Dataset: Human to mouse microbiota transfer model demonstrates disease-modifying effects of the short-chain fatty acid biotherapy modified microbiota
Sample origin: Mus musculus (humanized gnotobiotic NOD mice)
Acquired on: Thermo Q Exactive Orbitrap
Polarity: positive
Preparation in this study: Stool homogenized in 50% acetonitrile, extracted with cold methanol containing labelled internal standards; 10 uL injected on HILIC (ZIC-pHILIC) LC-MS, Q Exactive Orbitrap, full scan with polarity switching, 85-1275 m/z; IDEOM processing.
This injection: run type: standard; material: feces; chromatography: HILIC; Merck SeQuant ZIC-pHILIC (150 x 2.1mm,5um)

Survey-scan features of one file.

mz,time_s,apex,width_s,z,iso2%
122.0603,1710,1.6e5,27,-,-
118.0653,1710,1.4e5,7,-,-
226.2001,1710,1.4e5,16,-,-
138.0917,1710,9.4e4,7,-,-
150.0916,1711,1.6e5,10,-,-
199.0873,1711,1.5e5,8,-,-
290.1867,1711,1.4e5,8,-,-
119.0818,1712,2.6e5,4,-,-
128.0708,1712,2.3e5,18,-,-
88.0757,1712,2.0e5,13,-,-
192.9451,1712,1.5e5,62,-,-
184.1339,1712,1.3e5,6,-,-
250.1791,1712,9.7e4,6,-,-
112.0508,1712,8.4e4,15,-,-
165.0486,1713,3.4e5,17,-,-
227.1389,1713,1.7e5,10,-,-
130.1229,1713,1.0e5,20,-,-
147.0920,1713,9.5e4,15,-,-
137.0713,1714,1.8e5,40,-,-
128.9328,1714,1.4e5,22,-,-
236.0738,1714,1.3e5,40,-,-
404.0334,1714,1.2e5,44,-,-
138.0665,1714,1.2e5,28,-,-
138.0553,1714,8.8e4,18,-,-
343.3101,1715,2.8e5,8,-,-
154.0866,1715,1.1e5,8,-,-
125.0825,1715,8.6e4,26,-,-
340.3283,1716,1.3e5,16,-,-
231.1243,1717,1.1e5,12,-,-
168.1236,1717,8.6e4,28,-,-
144.1022,1717,7.9e4,11,-,-
126.0665,1718,8.4e4,12,-,-
179.0641,1718,7.7e4,17,-,-
103.0868,1719,4.0e5,10,-,-
152.0168,1719,3.4e5,18,-,-
166.0889,1719,2.0e5,24,-,-
212.1169,1719,9.5e4,67,-,-
136.0760,1721,9.1e4,24,-,-
85.0762,1722,2.6e5,20,-,-
110.0715,1722,2.0e5,10,-,-
233.9154,1722,7.7e4,6,-,-
169.0337,1722,1.2e5,46,-,-
227.2130,1722,1.0e5,14,-,-
453.4496,1722,8.1e4,18,-,-
453.2587,1722,7.5e4,33,-,-
212.0746,1723,1.0e5,16,-,-
212.1121,1724,7.4e4,9,-,-
212.1294,1725,1.1e5,16,-,-
212.0564,1725,1.0e5,20,-,-
105.9539,1726,8.4e4,12,-,-
227.1394,1731,7.7e4,25,-,-
144.0770,1732,1.1e5,29,-,-
126.1029,1732,9.5e4,23,-,-
128.0821,1733,1.9e5,11,-,-
136.0621,1734,1.1e5,38,-,-
100.1120,1736,1.4e5,14,-,-
341.0368,1740,1.2e5,66,-,-
340.3158,1741,8.8e4,17,-,-
298.9089,1742,1.2e5,59,-,-
340.2040,1747,7.6e4,42,-,-
340.1913,1749,8.2e4,15,-,-
101.0711,1750,1.4e5,11,-,-
232.9373,1751,1.3e5,68,-,-
152.0363,1757,1.1e5,22,-,-
100.1119,1758,1.4e5,12,-,-
198.1285,1760,1.3e5,32,-,-
153.0286,1760,9.4e4,20,-,-
212.0746,1760,8.8e4,68,-,-
161.0714,1760,9.7e4,50,-,-
166.0893,1762,1.4e5,18,-,-
119.0818,1762,3.2e5,6,-,-
95.0605,1762,1.3e5,81,-,-
172.0721,1762,8.4e4,16,-,-
103.0868,1763,4.1e5,6,-,-
128.0821,1763,2.0e5,5,-,-
122.0716,1763,1.7e5,6,-,-
110.0715,1763,1.5e5,6,-,-
100.1120,1763,1.2e5,21,-,-
126.1029,1763,9.0e4,9,-,-
144.0768,1763,7.4e4,5,-,-
340.1789,1764,7.5e4,10,-,-
340.2942,1771,8.3e4,10,-,-
213.9317,1777,1.2e5,151,-,-
340.1926,1783,9.8e4,15,-,-
340.3381,1783,9.5e4,26,-,-
127.0729,1784,9.0e4,50,-,-
340.2943,1791,1.0e5,22,-,-
103.0868,1800,3.5e5,4,-,-
307.2142,1803,7.9e4,4,-,-
103.0868,1805,3.3e5,4,-,-
85.0762,1805,1.9e5,8,-,-
110.0715,1805,1.7e5,4,-,-
119.0818,1806,3.6e5,11,-,-
227.1391,1811,7.7e4,21,-,-
98.0714,1821,1.4e5,22,-,-
340.3156,1821,1.0e5,28,-,-
227.1389,1821,7.6e4,5,-,-
110.0715,1827,1.5e5,4,-,-
227.2138,1827,7.9e4,16,-,-
340.2263,1836,1.3e5,36,-,-
340.1791,1836,7.9e4,9,-,-
212.1292,1837,7.7e4,26,-,-
103.0868,1839,2.4e5,9,-,-
85.0761,1840,1.2e5,8,-,-
453.3973,1845,8.0e4,43,-,-
340.2944,1849,1.1e5,14,-,-
340.2037,1849,8.8e4,43,-,-
103.0868,1851,3.2e5,6,-,-
103.0868,1860,2.9e5,6,-,-
453.3972,1866,7.9e4,26,-,-
227.1525,1866,7.4e4,61,-,-
103.0867,1868,3.2e5,4,-,-
340.3282,1869,1.0e5,15,2,-
340.1811,1869,8.9e4,4,-,-
100.0758,1870,1.1e5,60,-,-
207.1863,1870,7.8e4,46,-,-
340.2943,1873,9.0e4,11,-,-
103.0868,1875,2.3e5,6,-,-
340.1923,1882,9.0e4,6,-,-
340.2943,1885,8.2e4,10,-,-
140.0822,1887,3.4e5,4,-,-
117.0661,1887,2.5e5,5,-,-
98.0714,1887,2.2e5,4,-,-
126.0665,1887,2.1e5,7,-,-
110.0714,1887,2.1e5,8,-,-
128.0821,1887,2.0e5,4,-,-
156.0771,1887,2.0e5,9,-,-
114.0664,1887,1.6e5,4,-,-
137.0823,1887,1.6e5,6,-,-
154.0978,1887,1.6e5,6,-,-
125.0825,1887,1.4e5,5,-,-
143.0819,1887,1.1e5,4,-,-
167.0925,1887,1.1e5,8,-,-
124.0872,1887,1.1e5,5,-,-
131.0818,1887,1.0e5,4,-,-
340.2037,1887,9.8e4,17,-,-
142.0979,1887,8.8e4,8,-,-
103.0868,1892,2.7e5,3,-,-
119.0818,1892,1.5e5,7,-,-
85.0761,1892,8.5e4,7,-,-
340.1918,1895,1.2e5,7,-,-
340.3159,1895,8.3e4,17,-,-
340.2942,1896,1.0e5,10,-,-
103.0868,1903,2.9e5,4,-,-
85.0761,1903,1.1e5,4,-,-
340.3301,1904,9.8e4,9,2,-
340.2263,1908,1.3e5,44,-,-
98.0714,1912,4.1e5,5,-,-
103.0868,1916,2.6e5,4,-,-
